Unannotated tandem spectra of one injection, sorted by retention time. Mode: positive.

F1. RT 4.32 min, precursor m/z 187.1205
95.085;8
119.949;11
133.099;9
163.111;19
164.111;8
187.118;100

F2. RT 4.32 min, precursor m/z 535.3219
99.081;8
175.077;6
182.051;6
205.165;7
323.109;6
323.181;6
419.227;14
533.267;17
533.312;33
535.325;100

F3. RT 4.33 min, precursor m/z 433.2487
189.114;8
193.085;12
225.079;14
227.127;14
245.154;8
248.147;8
335.181;9
415.290;8
431.233;9
433.253;100

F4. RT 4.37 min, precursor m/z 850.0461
209.082;9
265.091;8
319.946;8
431.946;8
643.226;10
675.983;14
808.004;100
809.015;14
810.010;9
850.044;30

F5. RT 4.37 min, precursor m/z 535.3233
168.088;14
221.151;16
251.123;18
251.168;15
266.139;14
295.232;15
387.198;17
437.264;14
533.318;24
535.326;100

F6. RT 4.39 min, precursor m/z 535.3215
83.047;7
243.103;7
269.117;6
291.148;7
338.093;6
483.178;6
517.294;6
519.330;7
533.292;25
535.320;100

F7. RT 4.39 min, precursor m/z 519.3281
177.086;19
219.127;12
245.115;12
253.147;11
320.128;16
421.216;11
433.953;13
517.232;15
517.301;19
519.324;100

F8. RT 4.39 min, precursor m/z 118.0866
116.160;5
118.085;100

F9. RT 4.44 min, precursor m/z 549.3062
115.962;33
185.133;28
252.125;26
295.102;28
319.115;24
325.171;27
335.182;59
547.305;40
547.360;51
549.298;100

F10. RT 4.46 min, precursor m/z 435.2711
99.081;10
193.086;10
194.155;9
249.141;15
271.120;8
365.096;8
392.275;10
433.223;9
433.257;33
435.268;100

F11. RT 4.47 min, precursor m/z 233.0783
233.078;100
233.116;9

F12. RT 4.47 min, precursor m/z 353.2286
125.057;17
133.097;14
171.109;15
192.992;16
193.124;15
265.146;52
286.082;14
293.213;16
351.216;58
353.227;100

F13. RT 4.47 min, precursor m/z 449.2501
95.052;18
187.154;20
233.084;19
249.145;26
325.035;20
335.177;23
351.206;21
447.243;38
447.276;22
449.251;100

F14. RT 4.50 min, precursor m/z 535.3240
165.092;10
179.107;13
251.130;12
293.135;11
295.177;11
335.179;18
393.223;15
532.299;13
533.306;76
535.324;100

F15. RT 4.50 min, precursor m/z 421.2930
183.048;4
209.077;4
230.017;5
239.114;4
247.128;8
277.147;5
341.231;4
403.280;7
419.244;20
421.291;100

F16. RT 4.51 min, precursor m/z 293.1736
113.094;54
131.084;59
151.115;71
195.099;73
206.972;51
229.088;53
245.957;62
251.045;57
253.113;60
277.144;100

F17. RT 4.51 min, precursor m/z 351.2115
101.063;32
120.082;14
142.091;20
181.086;14
183.061;16
243.050;14
259.245;15
331.197;17
349.202;38
351.212;100

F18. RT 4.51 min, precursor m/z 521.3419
99.043;26
101.059;15
141.090;15
187.064;15
267.154;15
501.258;18
518.314;18
519.280;35
519.328;100
521.342;92

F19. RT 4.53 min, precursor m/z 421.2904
135.078;7
184.118;7
241.181;7
249.155;8
361.240;8
375.083;7
403.278;11
419.241;22
419.298;14
421.291;100

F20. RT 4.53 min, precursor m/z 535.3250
163.112;17
225.038;17
235.204;22
251.165;24
253.154;18
419.240;20
477.301;18
504.306;17
533.303;84
535.328;100

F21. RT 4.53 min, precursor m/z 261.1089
207.146;24
261.109;100

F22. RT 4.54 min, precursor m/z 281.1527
141.089;38
144.071;36
166.076;48
171.062;46
177.063;44
197.050;55
211.105;45
225.094;52
239.100;100
263.171;48

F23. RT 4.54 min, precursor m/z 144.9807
121.968;100
144.982;37

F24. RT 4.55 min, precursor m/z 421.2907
141.096;3
227.126;3
277.176;3
358.251;3
363.215;3
378.108;5
385.203;3
403.262;3
419.271;20
421.291;100

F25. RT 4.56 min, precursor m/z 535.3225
123.081;22
252.092;20
319.185;26
345.142;21
366.242;18
408.253;19
477.279;23
517.519;19
533.303;100
535.320;78

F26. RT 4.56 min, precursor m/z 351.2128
200.132;9
209.150;10
212.092;9
233.110;9
235.132;11
291.168;9
309.204;9
336.262;11
349.202;60
351.212;100

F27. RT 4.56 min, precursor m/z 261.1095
101.060;8
189.128;8
241.066;8
241.178;8
242.172;3
243.144;7
261.112;100

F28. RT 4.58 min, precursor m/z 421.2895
189.095;8
224.129;10
233.960;8
277.175;12
383.076;8
401.291;8
403.276;10
419.228;18
419.269;38
421.294;100

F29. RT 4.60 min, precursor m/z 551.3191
85.067;28
227.181;29
247.930;32
336.193;30
405.221;31
451.230;29
533.305;42
549.307;93
549.377;89
551.320;100

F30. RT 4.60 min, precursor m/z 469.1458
95.084;5
164.023;4
191.108;4
199.011;4
233.106;4
260.194;5
277.062;4
281.188;6
467.250;10
469.147;100

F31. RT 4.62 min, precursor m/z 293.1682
107.048;21
191.116;23
211.076;100
233.146;23
241.109;28
241.155;23
276.198;23
277.213;28
291.204;21
293.171;91

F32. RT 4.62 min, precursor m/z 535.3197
111.119;12
121.070;11
179.108;11
239.182;12
243.142;11
251.119;12
518.320;20
533.230;11
533.307;39
535.326;100

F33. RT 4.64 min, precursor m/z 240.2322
99.079;14
105.033;18
163.072;13
195.100;12
209.056;32
222.104;12
224.159;8
240.229;100

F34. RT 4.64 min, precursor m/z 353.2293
95.017;30
162.093;24
181.126;22
189.084;26
195.146;26
269.167;27
330.110;27
351.178;29
351.224;75
353.230;100

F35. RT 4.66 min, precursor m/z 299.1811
183.064;8
211.022;5
218.078;7
223.168;7
239.238;15
245.229;6
247.155;6
258.249;6
297.186;7
299.183;100

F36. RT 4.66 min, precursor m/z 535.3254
93.027;18
126.096;17
137.064;19
249.149;17
291.153;19
303.993;18
477.280;22
533.270;27
533.306;100
535.327;100

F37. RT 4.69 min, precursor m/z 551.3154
225.106;28
251.127;23
307.150;29
349.201;24
526.997;29
534.294;27
549.263;41
549.302;66
549.371;74
551.316;100

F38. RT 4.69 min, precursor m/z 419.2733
81.074;33
227.121;49
229.151;42
245.137;100
349.102;33
355.195;36
399.238;70
415.244;36
417.226;51
417.262;51

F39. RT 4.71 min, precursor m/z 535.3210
177.052;17
291.147;11
309.164;13
409.199;10
419.240;30
518.317;17
532.333;12
533.307;57
533.389;10
535.318;100

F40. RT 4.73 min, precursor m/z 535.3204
193.117;16
249.145;13
309.172;14
419.224;25
445.334;13
516.336;13
517.354;13
518.336;16
533.309;71
535.324;100

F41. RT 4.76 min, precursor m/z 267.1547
109.098;74
149.091;26
185.112;57
207.141;100
223.130;71

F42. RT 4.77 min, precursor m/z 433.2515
123.115;18
195.098;17
225.162;17
227.129;28
241.130;16
391.057;24
403.251;17
413.254;31
431.240;43
433.252;100

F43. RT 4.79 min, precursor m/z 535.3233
166.094;11
191.101;14
208.034;12
249.142;17
251.134;12
363.195;13
419.239;18
476.292;17
533.307;66
535.323;100

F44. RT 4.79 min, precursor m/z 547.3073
164.083;34
243.163;35
337.105;42
349.155;48
360.208;60
369.240;42
387.200;37
387.244;40
510.358;37
545.338;100

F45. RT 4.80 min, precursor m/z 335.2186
113.058;43
135.075;50
149.068;46
195.103;31
237.164;50
253.121;44
319.233;50
320.180;37
333.206;38
335.218;100

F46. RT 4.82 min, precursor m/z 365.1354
111.083;50
123.040;47
189.167;46
284.033;51
289.180;49
349.165;49
358.269;41
363.176;100
363.212;47
363.255;71

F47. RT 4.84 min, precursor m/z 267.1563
155.046;6
211.109;7
229.074;4
238.899;3
244.952;12
251.168;10
265.109;13
265.142;6
265.280;6
267.156;100

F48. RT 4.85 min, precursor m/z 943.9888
151.077;17
173.089;16
245.155;18
308.135;16
419.239;17
476.723;16
585.327;17
696.437;17
893.581;18
943.991;100

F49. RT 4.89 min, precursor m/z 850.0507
177.053;11
247.933;8
280.132;7
401.962;6
675.975;11
679.069;6
808.003;100
809.020;14
809.996;12
850.050;33

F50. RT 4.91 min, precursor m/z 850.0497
135.119;7
228.911;7
543.944;6
655.982;7
675.976;6
676.004;8
808.001;100
808.997;27
810.000;6
850.038;24

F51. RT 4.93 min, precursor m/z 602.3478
125.094;60
165.126;61
170.115;100
189.107;39
201.043;41
227.121;70
275.161;36
399.215;40
414.246;68
584.349;68

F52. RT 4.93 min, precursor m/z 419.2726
99.987;77
245.143;66
279.162;73
303.148;65
331.154;63
387.220;74
399.244;66
401.267;100
402.226;73
417.258;96

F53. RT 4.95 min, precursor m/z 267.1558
99.042;96
139.111;64
156.086;97
159.112;82
191.061;76
209.083;100
220.155;61
227.960;88
264.071;97
265.137;73

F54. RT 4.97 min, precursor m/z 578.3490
171.104;97
204.109;57
225.057;54
245.140;52
368.240;64
465.301;64
525.310;100
566.215;59
575.334;75
576.327;68

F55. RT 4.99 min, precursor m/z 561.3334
227.125;99
235.129;44
245.138;42
401.231;41
445.256;39
447.262;39
463.272;40
543.314;66
558.296;53
559.335;100

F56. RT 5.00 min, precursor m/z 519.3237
150.045;12
151.116;10
203.103;10
209.090;22
246.912;16
403.239;16
517.278;21
517.309;16
517.346;22
519.328;100

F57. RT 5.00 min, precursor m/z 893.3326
137.060;13
151.074;7
177.053;100
221.112;9
244.067;9
280.121;8
327.136;8
355.121;11
381.162;7
493.204;7

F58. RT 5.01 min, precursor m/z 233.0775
217.108;16
233.081;100

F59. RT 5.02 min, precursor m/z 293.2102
217.158;32
233.240;26
237.114;23
245.967;31
259.085;30
275.199;44
276.204;37
277.218;42
291.192;52
293.213;100

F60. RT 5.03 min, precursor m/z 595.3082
99.043;19
99.087;21
163.149;19
239.168;18
294.161;22
335.214;18
557.317;23
577.295;20
593.312;38
595.307;100

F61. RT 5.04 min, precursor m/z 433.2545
143.110;18
164.106;16
245.132;24
249.138;17
327.163;18
341.185;16
397.206;21
431.188;25
431.240;37
433.256;100

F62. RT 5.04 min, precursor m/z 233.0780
97.067;14
153.087;7
201.054;15
233.077;100

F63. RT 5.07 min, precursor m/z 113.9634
90.945;100
113.960;96

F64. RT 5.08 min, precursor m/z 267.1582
185.152;7
186.798;2
201.955;8
209.079;15
212.109;9
214.828;5
226.964;14
235.179;13
249.184;6
267.156;100

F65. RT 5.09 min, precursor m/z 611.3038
219.072;17
234.161;16
281.135;13
295.188;15
311.181;16
401.258;18
452.257;13
609.318;27
609.401;13
611.310;100

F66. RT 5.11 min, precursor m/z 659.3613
177.052;36
227.128;72
453.250;77
471.261;63
472.269;53
477.100;37
605.336;35
623.340;100
641.363;45
657.353;41

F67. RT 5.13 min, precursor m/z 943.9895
201.080;17
208.126;18
287.172;15
419.285;14
435.296;18
523.170;17
605.318;14
756.988;14
927.504;14
943.995;100

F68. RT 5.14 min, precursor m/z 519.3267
111.078;14
233.079;20
249.151;15
291.168;18
335.226;22
363.197;15
377.273;16
517.237;16
517.311;54
519.322;100

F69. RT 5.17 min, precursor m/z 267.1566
127.073;10
139.034;20
151.072;12
207.136;9
207.175;7
220.140;17
231.141;12
251.049;4
267.154;100

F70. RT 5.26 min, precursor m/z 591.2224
137.065;46
163.114;54
201.082;45
203.112;75
247.061;100
555.296;62
573.292;47
589.309;69
589.350;49
589.395;56

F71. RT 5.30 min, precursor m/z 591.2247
137.058;47
175.075;29
189.093;19
191.104;15
203.104;24
205.048;22
247.058;100
248.062;29
327.160;22
589.325;23

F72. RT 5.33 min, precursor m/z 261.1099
123.082;9
188.144;9
225.116;6
237.974;4
238.032;3
241.207;5
243.178;8
261.111;100

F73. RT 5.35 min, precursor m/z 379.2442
119.083;10
151.073;9
151.136;9
183.105;7
249.142;9
268.142;10
334.253;8
361.265;8
377.197;15
379.248;100

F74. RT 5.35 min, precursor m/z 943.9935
143.103;19
263.106;26
337.107;28
404.981;20
465.158;23
517.278;19
634.183;22
743.423;22
750.791;21
943.981;100

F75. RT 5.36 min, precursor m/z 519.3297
99.077;28
147.117;30
186.106;29
195.115;22
209.143;21
238.949;22
278.132;31
373.194;23
517.309;63
519.333;100

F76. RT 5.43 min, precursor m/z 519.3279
95.086;16
97.064;23
173.075;19
182.125;18
195.094;16
245.138;20
337.108;32
434.325;16
517.307;30
519.325;100

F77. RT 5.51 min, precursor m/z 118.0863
108.526;2
118.086;100

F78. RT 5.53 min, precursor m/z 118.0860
100.108;11
118.085;100

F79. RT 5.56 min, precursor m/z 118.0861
117.069;14
118.088;100

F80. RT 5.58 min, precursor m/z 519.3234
123.077;7
159.122;7
184.072;100
185.077;7
275.125;13
293.105;8
501.316;8
503.323;8
517.269;11
517.310;24

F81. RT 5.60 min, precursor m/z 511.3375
110.065;17
125.095;13
205.160;12
206.986;17
221.117;13
255.160;12
365.184;13
369.201;13
509.264;24
511.339;100

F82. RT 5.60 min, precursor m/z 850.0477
81.073;5
184.073;8
258.963;6
269.152;5
451.952;8
486.320;6
543.961;5
808.004;100
808.993;11
850.058;26

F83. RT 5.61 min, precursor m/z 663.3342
113.982;5
163.112;5
175.154;5
205.118;5
249.111;19
302.134;5
437.208;11
661.359;8
661.439;6
663.333;100

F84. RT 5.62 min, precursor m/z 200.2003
159.006;5
200.200;100

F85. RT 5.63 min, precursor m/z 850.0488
184.069;9
271.031;6
319.931;6
564.948;6
675.987;19
807.998;100
809.004;15
810.004;6
846.582;6
850.043;31

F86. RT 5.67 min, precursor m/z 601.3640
108.042;73
175.118;77
227.131;100
245.132;68
331.200;75
397.214;94
399.215;77
409.208;65
583.349;81
599.353;94

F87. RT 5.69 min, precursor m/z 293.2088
137.066;47
145.105;39
151.113;100
157.081;51
177.130;61
195.137;39
237.142;51
239.179;49
247.217;44
275.199;59

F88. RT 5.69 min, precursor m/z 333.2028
99.076;11
149.055;32
175.113;15
233.113;13
299.232;12
312.186;22
313.095;12
314.271;17
331.169;12
333.202;100

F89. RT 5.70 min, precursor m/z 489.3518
167.088;12
249.147;11
271.132;13
285.161;14
358.217;15
471.336;13
473.359;20
487.265;24
487.337;42
489.357;100

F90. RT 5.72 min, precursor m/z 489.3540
163.078;33
189.108;30
291.132;26
298.129;21
299.185;23
335.218;25
361.055;22
431.237;31
487.343;37
489.351;100

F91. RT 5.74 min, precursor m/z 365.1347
147.122;10
177.054;7
255.131;8
307.146;9
309.250;7
346.272;12
347.189;7
363.156;7
363.250;15
365.131;100

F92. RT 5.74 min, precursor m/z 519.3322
184.074;46
188.114;24
239.120;42
329.206;32
343.212;30
412.292;25
464.239;25
484.698;27
517.311;48
519.326;100

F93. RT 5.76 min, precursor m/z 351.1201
151.075;6
184.072;7
225.126;8
239.134;9
287.219;7
292.195;9
327.145;7
349.176;8
349.200;9
351.119;100

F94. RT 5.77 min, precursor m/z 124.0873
107.084;10
124.086;100

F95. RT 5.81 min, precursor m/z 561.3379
109.066;19
331.221;21
335.183;25
403.242;26
443.249;20
523.327;25
526.362;19
545.377;22
559.322;44
561.337;100

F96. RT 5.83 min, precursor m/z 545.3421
150.970;20
191.107;19
219.103;17
295.132;18
319.191;22
345.198;39
378.177;20
467.305;22
543.330;33
545.338;100

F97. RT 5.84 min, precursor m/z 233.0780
83.054;17
105.070;15
109.078;20
111.075;18
135.111;12
174.087;15
233.078;100

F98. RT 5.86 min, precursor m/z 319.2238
113.091;17
151.072;17
152.040;14
157.014;17
212.144;14
220.209;11
300.274;15
302.215;14
317.220;28
319.222;100

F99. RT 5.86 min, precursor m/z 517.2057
149.055;100
171.116;23
233.078;23
350.151;22
403.247;35
473.281;26
501.323;26
515.283;23
515.318;34
515.373;29

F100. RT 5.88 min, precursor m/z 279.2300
93.075;22
95.084;59
97.061;23
125.089;20
141.089;14
161.132;18
163.150;18
164.110;17
195.168;15
279.226;100

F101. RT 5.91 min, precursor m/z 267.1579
141.122;12
169.117;7
209.080;8
209.116;17
223.202;10
232.218;8
244.059;11
249.217;6
265.142;12
267.154;100

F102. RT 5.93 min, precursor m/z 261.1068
175.148;21
203.042;12
203.109;11
227.159;11
259.108;9
259.166;12
261.109;100

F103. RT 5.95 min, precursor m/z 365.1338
128.073;8
188.986;5
205.064;6
221.159;6
289.079;6
303.146;6
318.232;5
363.247;38
363.286;6
365.131;100

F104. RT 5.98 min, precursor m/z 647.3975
169.130;37
229.150;43
265.144;45
309.202;40
331.155;53
334.162;48
337.092;40
351.167;62
365.138;100
645.388;72

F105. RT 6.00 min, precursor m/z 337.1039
135.118;100
185.133;49
205.167;61
210.986;44
254.143;85
275.198;71
293.243;52
313.210;43
315.059;46
335.303;55

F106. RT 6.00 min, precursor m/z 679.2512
225.151;6
334.204;6
337.107;100
338.106;12
339.110;7
339.192;7
365.136;81
366.137;15
535.329;7
677.417;12

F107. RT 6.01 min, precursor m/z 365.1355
363.249;20
365.135;100

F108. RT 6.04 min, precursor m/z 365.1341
122.969;18
137.133;15
167.106;19
195.089;13
234.171;17
243.158;14
305.199;15
363.198;18
363.243;43
365.131;100

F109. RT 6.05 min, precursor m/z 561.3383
107.082;15
185.139;15
217.079;17
231.143;15
275.154;21
343.220;17
345.199;24
445.158;16
559.338;37
561.342;100

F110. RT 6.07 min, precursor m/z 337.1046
105.033;9
127.115;8
247.134;10
249.077;6
254.102;5
264.198;6
318.227;7
335.173;6
335.227;12
337.100;100

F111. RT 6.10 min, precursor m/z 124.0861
123.046;13
123.078;14
124.038;2
124.086;100

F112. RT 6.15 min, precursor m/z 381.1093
93.076;8
125.097;9
162.100;7
175.091;10
175.145;7
186.092;10
229.141;8
279.245;9
365.262;10
381.113;100

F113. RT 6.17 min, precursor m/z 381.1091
97.098;17
107.086;18
185.138;23
213.105;22
221.138;20
343.212;24
379.209;17
379.239;24
379.294;21
381.113;100

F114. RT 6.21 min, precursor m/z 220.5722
105.034;100
144.976;17
163.074;45
164.077;15
169.000;13
182.964;10
196.968;15
197.012;22
211.986;14
212.985;10

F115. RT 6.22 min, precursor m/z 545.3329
143.087;33
357.250;26
361.230;26
401.209;66
402.207;29
447.264;30
489.325;35
527.326;47
543.336;38
545.336;100

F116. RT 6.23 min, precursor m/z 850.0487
165.944;9
277.924;9
359.945;13
419.971;9
450.318;10
564.979;11
675.974;26
808.002;100
809.005;36
850.054;32

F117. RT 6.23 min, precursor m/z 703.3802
147.119;12
177.115;10
207.131;10
361.237;66
362.233;15
363.251;11
365.135;100
526.342;10
701.419;13
703.371;13

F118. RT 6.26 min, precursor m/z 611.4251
179.108;7
208.116;6
210.082;9
317.208;100
318.213;30
319.219;10
339.205;10
441.264;7
496.545;6
520.304;6

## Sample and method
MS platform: maXis
Sample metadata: run type: blank
Dataset: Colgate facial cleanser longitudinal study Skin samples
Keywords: Facial cleanser, skin, temporal
